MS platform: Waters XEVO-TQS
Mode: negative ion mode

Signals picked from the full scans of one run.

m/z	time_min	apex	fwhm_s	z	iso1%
478.723	6.15	1.2e6	26	-	-
127.973	6.15	9.4e5	13	-	-
281.365	6.15	9.2e5	26	-	-
498.503	6.19	1.9e6	16	-	-
60.171	6.19	1.3e6	42	-	-
174.709	6.19	1.1e6	18	-	-
340.965	6.19	8.7e5	18	-	-
195.004	6.24	2.1e6	18	-	-
116.640	6.24	1.8e6	16	-	-
478.595	6.24	1.5e6	37	-	-
173.236	6.24	1.5e6	26	-	-
253.005	6.24	1.4e6	26	-	-
165.554	6.24	1.4e6	26	-	-
253.197	6.24	1.4e6	45	-	-
265.041	6.24	1.3e6	29	-	-
88.918	6.24	1.2e6	18	-	-
173.300	6.24	1.1e6	42	-	-
252.749	6.24	1.1e6	24	-	-
255.566	6.28	2.6e6	24	-	-
136.872	6.28	2.1e6	66	-	-
136.936	6.28	1.6e6	16	-	-
146.795	6.28	1.5e6	45	-	-
150.509	6.28	1.4e6	45	-	-
135.911	6.28	1.1e6	26	-	-
477.635	6.28	7.3e5	18	-	-
478.339	6.32	3.0e6	21	-	-
118.817	6.32	1.9e6	76	-	-
450.878	6.32	1.8e6	13	-	-
232.775	6.32	1.7e6	21	-	-
253.069	6.32	1.6e6	58	-	-
256.270	6.32	1.4e6	16	-	-
264.849	6.32	1.2e6	21	-	-
398.963	6.32	1.1e6	32	-	-
450.173	6.37	2.8e6	82	-	-
478.147	6.37	2.2e6	82	-	-
398.835	6.37	1.4e6	55	-	-
154.926	6.37	1.2e6	47	-	-
76.689	6.37	6.3e5	18	-	-
62.155	6.41	6.6e6	47	-	-
172.532	6.41	2.0e6	18	-	-
137.128	6.41	1.6e6	24	-	-
135.975	6.41	1.3e6	50	-	-
195.068	6.46	1.5e6	42	-	-
179.831	6.46	1.5e6	24	-	-
196.732	6.46	1.3e6	13	-	-
154.862	6.50	2.2e6	21	-	-
60.107	6.50	2.1e6	37	-	-
135.783	6.50	1.7e6	16	-	-
154.798	6.50	1.4e6	16	-	-
284.182	6.50	1.2e6	45	-	-
61.643	6.54	5.1e6	137	-	-
155.182	6.54	1.8e6	21	-	-
155.054	6.54	1.6e6	26	-	-
479.363	6.54	1.6e6	32	-	-
237.001	6.54	1.5e6	18	-	-
136.104	6.54	1.2e6	18	-	-
196.988	6.54	1.1e6	13	-	-
284.438	6.54	1.1e6	18	-	-
137.256	6.54	9.9e5	13	-	-
203.198	6.59	1.8e6	26	-	-
233.031	6.59	1.4e6	16	-	-
498.567	6.59	1.4e6	53	-	-
165.874	6.59	1.3e6	24	-	-
158.703	6.59	1.3e6	29	-	-
116.448	6.59	1.1e6	32	-	-
132.774	6.59	8.9e5	13	-	-
156.655	6.59	8.3e5	18	-	-
172.596	6.63	2.3e6	55	-	-
195.132	6.63	1.6e6	29	-	-
253.133	6.63	1.4e6	50	-	-
197.116	6.63	1.2e6	47	-	-
135.655	6.63	8.6e5	32	-	-
200.765	6.68	2.9e6	32	-	-
194.876	6.68	2.5e6	11	-	-
178.422	6.68	1.5e6	18	-	-
126.052	6.68	1.1e6	18	-	-
62.219	6.72	5.1e6	132	-	-
174.709	6.72	1.7e6	26	-	-
146.603	6.72	1.6e6	45	-	-
174.965	6.72	1.6e6	13	-	-
128.037	6.72	1.4e6	42	-	-
179.895	6.72	1.2e6	24	-	-
478.915	6.72	9.7e5	24	-	-
61.899	6.76	6.4e6	140	-	-
172.788	6.76	2.8e6	108	-	-
211.009	6.76	2.5e6	18	-	-
256.142	6.76	2.0e6	32	-	-
269.010	6.76	1.5e6	26	-	-
450.878	6.76	1.4e6	32	-	-
127.973	6.76	1.4e6	42	-	-
264.913	6.76	1.1e6	32	-	-
283.670	6.81	1.5e6	21	-	-
548.751	6.85	6.5e6	11	-	-
548.815	6.85	6.5e6	11	-	-
548.943	6.85	6.4e6	11	-	-
549.071	6.85	6.4e6	11	-	-
549.007	6.85	6.3e6	11	-	-
548.559	6.85	5.5e6	13	-	-
549.263	6.85	4.8e6	11	-	-
548.495	6.85	3.4e6	13	-	-
215.170	6.90	2.3e6	11	-	-
255.694	6.90	1.4e6	50	-	-
175.157	6.90	1.2e6	40	-	-
151.341	6.90	1.1e6	32	-	-
499.015	6.90	1.1e6	32	-	-
256.206	6.90	1.0e6	37	-	-
264.849	6.90	9.8e5	18	-	-
137.192	6.90	9.5e5	40	-	-
214.466	6.94	6.5e6	13	-	-
214.658	6.94	3.4e6	11	-	-
115.104	6.94	3.4e6	13	-	-
214.850	6.94	3.3e6	21	-	-
215.106	6.94	3.3e6	8	-	-
214.978	6.94	3.1e6	11	-	-
214.786	6.94	2.8e6	21	-	-
215.042	6.94	2.8e6	21	-	-
215.234	6.94	2.7e6	13	-	-
214.594	6.94	2.1e6	16	-	-
401.267	6.94	1.9e6	18	-	-
215.298	6.94	1.8e6	16	-	-
78.802	6.94	1.4e6	16	-	-
451.006	6.94	1.2e6	29	-	-
202.046	6.94	1.2e6	34	-	-
252.749	6.94	1.1e6	24	-	-
179.959	6.94	1.1e6	29	-	-
403.892	6.98	6.7e6	11	-	-
403.636	6.98	5.7e6	11	-	-
340.901	6.98	4.0e6	13	-	-
450.686	6.98	2.4e6	13	-	-
341.029	6.98	2.2e6	16	-	-
341.221	6.98	1.8e6	18	-	-
450.750	6.98	1.6e6	47	-	-
95.320	6.98	1.3e6	29	-	-
340.517	6.98	1.2e6	16	-	-
175.093	6.98	9.7e5	18	-	-
237.129	6.98	9.5e5	24	-	-
127.845	6.98	8.8e5	24	-	-
62.283	7.03	3.2e6	87	-	-
450.430	7.03	3.0e6	24	-	-
154.990	7.03	2.1e6	34	-	-
198.909	7.03	2.1e6	16	-	-
137.064	7.03	1.6e6	26	-	-
166.194	7.03	1.6e6	32	-	-
128.101	7.03	1.6e6	58	-	-
166.002	7.03	1.5e6	16	-	-
478.595	7.03	1.4e6	21	-	-
196.988	7.03	1.4e6	32	-	-
141.289	7.07	2.4e6	21	-	-
165.874	7.07	1.3e6	21	-	-
76.561	7.07	1.1e6	29	-	-
172.404	7.07	1.0e6	37	-	-
117.345	7.12	1.0e7	8	-	-
116.576	7.12	9.7e6	11	-	-
116.512	7.12	9.5e6	11	-	-
72.848	7.12	5.1e6	18	-	-
73.104	7.12	5.0e6	18	-	-
72.976	7.12	5.0e6	8	-	-
72.784	7.12	4.7e6	21	-	-
72.912	7.12	4.6e6	8	-	-
116.448	7.12	4.0e6	18	-	-
73.040	7.12	3.6e6	26	-	-
72.592	7.12	3.3e6	13	-	-
146.987	7.12	2.2e6	29	-	-
146.859	7.12	2.1e6	37	-	-
264.721	7.12	1.8e6	34	-	-
147.179	7.12	1.8e6	29	-	-
196.924	7.12	1.6e6	66	-	-
117.985	7.12	1.3e6	16	-	-
59.979	7.12	1.2e6	47	-	-
292.953	7.12	9.7e5	18	-	-
155.182	7.12	9.0e5	21	-	-
154.926	7.16	2.3e6	18	-	-
232.967	7.16	1.4e6	21	-	-
166.258	7.16	1.1e6	21	-	-
210.561	7.16	9.5e5	29	-	-
154.734	7.20	1.5e6	58	-	-
137.000	7.20	1.3e6	18	-	-
173.364	7.20	1.2e6	18	-	-
76.625	7.20	1.2e6	18	-	-
76.689	7.20	8.4e5	34	-	-
173.044	7.25	3.2e6	26	-	-
146.923	7.25	2.8e6	16	-	-
146.667	7.25	2.2e6	18	-	-
147.115	7.25	2.2e6	18	-	-
172.980	7.25	2.2e6	66	-	-
146.795	7.25	1.9e6	29	-	-
146.731	7.25	1.7e6	21	-	-
146.603	7.25	1.7e6	24	-	-
146.539	7.25	1.6e6	18	-	-
174.837	7.25	1.6e6	132	-	-
147.244	7.25	1.6e6	26	-	-
451.454	7.25	1.5e6	32	-	-
136.040	7.25	1.4e6	16	-	-
140.457	7.25	1.4e6	37	-	-
154.542	7.25	1.3e6	24	-	-
203.006	7.25	1.2e6	18	-	-
154.606	7.25	1.2e6	34	-	-
238.857	7.25	1.2e6	16	-	-
194.684	7.25	1.0e6	29	-	-
479.171	7.25	8.8e5	13	-	-
